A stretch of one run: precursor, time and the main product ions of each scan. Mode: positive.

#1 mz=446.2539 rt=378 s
[156.0260,100]
[428.2770,98]
[418.7804,95]
[156.9545,92]
[364.2454,83]
[264.9261,82]
[365.4009,80]
[125.0409,78]
[348.1611,77]
[427.2317,75]

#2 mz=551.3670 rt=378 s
[259.1378,100]
[519.0048,94]
[313.1927,89]
[288.9285,83]
[425.2142,79]
[298.9016,77]
[486.8559,77]
[522.7971,75]
[236.0243,70]
[298.1091,70]

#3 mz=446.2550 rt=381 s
[446.2457,100]

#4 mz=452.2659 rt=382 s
[449.2471,100]
[450.2474,29]
[420.0647,10]
[405.7231,9]
[182.0352,8]
[424.2254,8]
[288.8544,8]
[172.0602,7]
[183.0203,7]
[282.1133,7]

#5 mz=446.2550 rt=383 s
[446.2451,100]

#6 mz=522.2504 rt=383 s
[371.2630,100]
[194.0821,96]
[286.0638,93]
[213.0771,85]
[442.4933,85]
[466.3135,82]
[469.1582,80]
[408.3601,73]
[410.8675,73]
[519.3237,73]

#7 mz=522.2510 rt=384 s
[132.0955,100]
[519.9428,97]
[443.0245,93]
[520.2519,89]
[403.7962,79]
[234.0531,75]
[258.8684,74]
[173.1001,72]
[459.2539,72]
[480.4658,66]

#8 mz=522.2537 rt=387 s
[520.2408,100]
[385.1749,13]
[520.3137,13]
[443.8869,10]
[478.2183,10]
[365.1866,10]
[508.0050,10]
[241.2121,9]
[380.6877,9]
[494.3513,9]

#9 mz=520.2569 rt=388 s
[477.1474,100]
[391.9244,94]
[487.7551,92]
[498.4928,79]
[301.1326,76]
[486.8810,76]
[411.1425,73]
[413.3282,72]
[422.0638,72]
[477.7257,72]

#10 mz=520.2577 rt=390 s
[517.3704,100]
[518.5439,75]
[363.1863,66]
[441.2925,61]
[393.4590,60]
[498.4937,60]
[312.1966,56]
[471.3327,55]
[506.3975,55]
[261.1789,54]

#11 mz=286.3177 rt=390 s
[220.9322,100]
[268.3083,73]
[177.9272,70]
[284.2941,62]
[133.1039,61]
[201.1280,61]
[214.0978,61]
[261.0856,59]
[284.3333,59]
[137.0097,57]

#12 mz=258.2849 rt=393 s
[240.0956,100]
[236.9394,95]
[107.9642,93]
[190.1657,93]
[178.0682,87]
[227.1221,86]
[180.9930,82]
[130.0546,79]
[179.9665,79]
[241.1513,77]

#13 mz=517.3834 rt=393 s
[186.1207,100]
[401.4175,96]
[371.1560,94]
[432.8317,91]
[200.0687,89]
[326.8978,80]
[360.2047,80]
[294.9534,78]
[328.9085,74]
[363.2134,74]

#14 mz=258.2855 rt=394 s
[240.1416,100]
[133.1039,85]
[119.0877,80]
[253.8793,80]
[210.0064,78]
[241.2716,78]
[245.2473,78]
[103.0769,77]
[161.0343,77]
[225.2066,72]

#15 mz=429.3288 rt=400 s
[226.9559,100]
[394.2237,83]
[386.1836,72]
[385.1771,70]
[380.8953,62]
[294.9467,56]
[179.9959,55]
[360.9001,55]
[387.0443,53]
[315.2000,49]

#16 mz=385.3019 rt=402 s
[270.3166,100]
[286.3104,96]
[382.2742,93]
[319.0369,83]
[325.2047,81]
[267.9139,80]
[330.3275,78]
[130.1564,76]
[235.1290,74]
[344.8823,74]

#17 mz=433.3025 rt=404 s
[226.9515,100]
[386.9302,65]
[431.2783,52]
[369.1310,50]
[388.1838,50]
[158.9627,47]
[202.9666,46]
[165.1638,42]
[321.1341,42]
[356.1671,41]

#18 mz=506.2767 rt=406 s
[288.9216,100]
[456.2190,92]
[448.7986,83]
[248.8880,80]
[464.1417,77]
[486.2588,77]
[478.2836,75]
[342.9933,71]
[340.8811,69]
[350.8693,68]

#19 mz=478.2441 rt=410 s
[437.3009,100]
[476.4715,40]
[475.7981,37]
[295.1690,37]
[412.8648,37]
[475.4379,35]
[394.2181,35]
[268.2568,34]
[363.1644,34]
[140.9560,33]

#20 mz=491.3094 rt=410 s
[288.9204,100]
[488.3672,79]
[310.2245,75]
[443.2090,74]
[226.9483,69]
[183.0689,65]
[111.0439,64]
[290.1444,64]
[419.1844,63]
[383.1479,61]

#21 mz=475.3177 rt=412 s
[417.2028,100]
[136.0753,86]
[335.8745,86]
[438.3267,85]
[295.1623,83]
[442.2809,82]
[362.9386,74]
[410.1968,74]
[392.2139,72]
[296.1101,71]

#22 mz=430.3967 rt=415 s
[312.2967,100]
[342.7147,66]
[425.2286,66]
[311.2983,62]
[321.1320,62]
[391.2930,56]
[162.0137,55]
[183.0151,54]
[344.9840,54]
[125.0814,52]

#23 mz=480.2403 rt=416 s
[478.2336,100]
[477.3181,39]
[478.3206,26]
[343.9465,5]
[427.0076,4]
[437.2954,4]
[262.2009,3]
[299.8379,3]
[420.8374,3]
[368.9297,3]

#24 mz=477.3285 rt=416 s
[475.3292,100]
[474.7936,88]
[239.9086,86]
[137.0757,81]
[378.2102,81]
[264.8918,78]
[475.8009,78]
[391.1123,75]
[475.2423,75]
[142.0617,73]

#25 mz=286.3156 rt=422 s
[284.3307,100]
[97.1017,21]
[267.0305,19]
[170.2126,19]
[267.1963,17]
[200.2300,17]
[70.8859,16]
[144.8503,15]
[239.2002,15]
[219.8941,14]

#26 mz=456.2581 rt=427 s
[155.0237,100]
[424.2293,55]
[426.2226,41]
[454.2844,38]
[425.2264,33]
[295.2012,26]
[119.0668,23]
[222.0331,23]
[378.2649,23]
[125.0330,22]

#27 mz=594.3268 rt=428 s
[422.2082,100]
[423.2057,42]
[594.3206,42]
[424.2061,39]
[558.3398,16]
[278.2089,13]
[460.2617,12]
[145.1098,10]
[328.3308,9]
[339.1784,9]

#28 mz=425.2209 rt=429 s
[111.1267,100]
[288.9195,91]
[229.1410,87]
[385.1763,78]
[135.0778,76]
[215.1000,75]
[272.1910,73]
[313.1466,72]
[371.0100,70]
[295.1989,67]

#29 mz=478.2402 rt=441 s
[478.2336,100]
[476.2015,7]
[465.3944,6]
[325.1507,5]
[452.1462,5]
[472.5305,5]
[263.1179,4]
[288.9209,4]
[343.2176,4]
[377.8558,4]

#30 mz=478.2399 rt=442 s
[478.2343,100]
[370.2053,7]
[323.0802,7]
[257.7647,7]
[442.1002,7]
[164.9507,6]
[476.0194,6]
[310.8687,6]
[125.0977,6]
[169.0756,6]

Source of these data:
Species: Cyanobacteria
Acquired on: maXis
Preparation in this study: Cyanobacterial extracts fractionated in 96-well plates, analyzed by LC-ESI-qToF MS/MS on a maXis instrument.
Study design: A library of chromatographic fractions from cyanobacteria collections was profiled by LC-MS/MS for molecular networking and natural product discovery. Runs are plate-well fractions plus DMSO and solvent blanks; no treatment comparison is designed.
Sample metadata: method: LC-ESI-qToF MS/MS, maXis
Title: Cyanobacteria
Accession: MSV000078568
